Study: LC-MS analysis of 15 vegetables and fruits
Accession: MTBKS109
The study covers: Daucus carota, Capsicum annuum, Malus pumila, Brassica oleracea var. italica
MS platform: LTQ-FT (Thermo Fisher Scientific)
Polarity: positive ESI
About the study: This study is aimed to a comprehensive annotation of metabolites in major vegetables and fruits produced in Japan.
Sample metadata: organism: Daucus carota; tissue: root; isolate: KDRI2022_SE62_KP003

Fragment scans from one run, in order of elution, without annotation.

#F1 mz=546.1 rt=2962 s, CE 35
mz & rel_int \\
163.0 & 43 \\
169.0 & 35 \\
349.0 & 999 \\
383.3 & 20 \\

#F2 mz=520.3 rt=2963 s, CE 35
mz & rel_int \\
219.1 & 164 \\
227.5 & 71 \\
325.5 & 173 \\
338.1 & 73 \\
341.3 & 84 \\
366.0 & 73 \\
389.4 & 162 \\
398.1 & 101 \\
405.4 & 198 \\
436.5 & 80 \\
438.6 & 139 \\
470.9 & 146 \\
474.0 & 80 \\
478.0 & 76 \\
484.4 & 106 \\
485.4 & 112 \\
502.2 & 999 \\
503.5 & 291 \\

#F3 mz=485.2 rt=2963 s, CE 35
mz & rel_int \\
211.0 & 96 \\
265.2 & 146 \\
269.2 & 146 \\
299.2 & 84 \\
324.2 & 85 \\
397.3 & 118 \\
400.0 & 108 \\
403.8 & 130 \\
423.2 & 134 \\
441.5 & 113 \\
450.3 & 87 \\
451.2 & 162 \\
454.2 & 118 \\
459.5 & 147 \\
460.2 & 142 \\
467.9 & 999 \\
468.7 & 191 \\
472.4 & 180 \\

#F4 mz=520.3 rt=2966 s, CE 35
mz & rel_int \\
175.0 & 191 \\
308.6 & 123 \\
313.1 & 129 \\
341.9 & 206 \\
359.7 & 177 \\
373.1 & 202 \\
377.6 & 233 \\
389.0 & 174 \\
397.2 & 183 \\
436.8 & 239 \\
462.8 & 138 \\
472.1 & 373 \\
484.4 & 474 \\
497.9 & 190 \\
501.2 & 123 \\
502.1 & 839 \\
503.2 & 999 \\
520.5 & 166 \\

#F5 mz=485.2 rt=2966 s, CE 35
mz & rel_int \\
159.2 & 260 \\
237.2 & 220 \\
238.2 & 336 \\
254.2 & 360 \\
328.5 & 233 \\
354.2 & 268 \\
388.3 & 348 \\
425.9 & 220 \\
447.2 & 460 \\
449.3 & 221 \\
450.3 & 999 \\
451.1 & 241 \\
455.0 & 566 \\
462.6 & 230 \\
467.9 & 953 \\
468.7 & 546 \\
469.5 & 358 \\
477.0 & 354 \\

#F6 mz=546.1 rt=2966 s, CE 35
mz & rel_int \\
169.0 & 22 \\
349.0 & 999 \\
383.2 & 24 \\
527.2 & 27 \\

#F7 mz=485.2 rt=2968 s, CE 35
mz & rel_int \\
164.9 & 177 \\
202.1 & 186 \\
249.5 & 208 \\
294.2 & 199 \\
365.2 & 153 \\
375.6 & 195 \\
410.1 & 136 \\
426.2 & 146 \\
432.0 & 309 \\
440.5 & 267 \\
441.5 & 139 \\
442.3 & 420 \\
444.4 & 280 \\
450.0 & 329 \\
457.8 & 174 \\
466.2 & 143 \\
468.2 & 999 \\
477.2 & 135 \\

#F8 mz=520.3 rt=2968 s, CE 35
mz & rel_int \\
166.7 & 111 \\
201.1 & 124 \\
211.0 & 190 \\
238.7 & 162 \\
257.0 & 737 \\
259.1 & 169 \\
273.3 & 120 \\
343.3 & 127 \\
357.4 & 93 \\
361.0 & 669 \\
366.4 & 178 \\
381.5 & 187 \\
396.3 & 96 \\
397.9 & 130 \\
456.8 & 177 \\
475.3 & 153 \\
477.3 & 649 \\
503.3 & 999 \\

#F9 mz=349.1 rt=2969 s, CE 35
mz & rel_int \\
123.0 & 75 \\
140.8 & 34 \\
144.9 & 50 \\
162.9 & 999 \\
168.8 & 802 \\
259.0 & 44 \\
269.1 & 53 \\
285.0 & 174 \\
286.9 & 50 \\
303.0 & 48 \\
313.0 & 259 \\
330.4 & 21 \\
331.0 & 99 \\

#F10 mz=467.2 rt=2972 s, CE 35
mz & rel_int \\
134.7 & 88 \\
163.0 & 56 \\
191.1 & 111 \\
201.2 & 102 \\
219.0 & 281 \\
230.7 & 71 \\
267.1 & 63 \\
291.2 & 91 \\
293.5 & 73 \\
351.2 & 53 \\
365.2 & 81 \\
372.8 & 52 \\
411.1 & 60 \\
411.9 & 53 \\
421.3 & 90 \\
423.0 & 171 \\
431.2 & 207 \\
449.3 & 999 \\

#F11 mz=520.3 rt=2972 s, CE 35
mz & rel_int \\
179.0 & 211 \\
215.1 & 210 \\
230.9 & 315 \\
239.2 & 178 \\
268.1 & 176 \\
381.1 & 154 \\
387.4 & 153 \\
430.2 & 389 \\
435.2 & 215 \\
458.3 & 142 \\
460.7 & 267 \\
463.3 & 152 \\
476.2 & 229 \\
477.2 & 350 \\
485.4 & 151 \\
490.5 & 265 \\
493.2 & 249 \\
503.5 & 999 \\

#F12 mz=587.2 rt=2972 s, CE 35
mz & rel_int \\
277.1 & 53 \\
307.2 & 121 \\
309.2 & 752 \\
321.2 & 935 \\
323.0 & 65 \\
333.1 & 64 \\
339.0 & 322 \\
351.2 & 209 \\
363.1 & 61 \\
375.2 & 100 \\
417.2 & 64 \\
443.2 & 42 \\
457.2 & 39 \\
521.2 & 330 \\
539.2 & 229 \\
557.2 & 999 \\
568.2 & 143 \\
569.2 & 164 \\
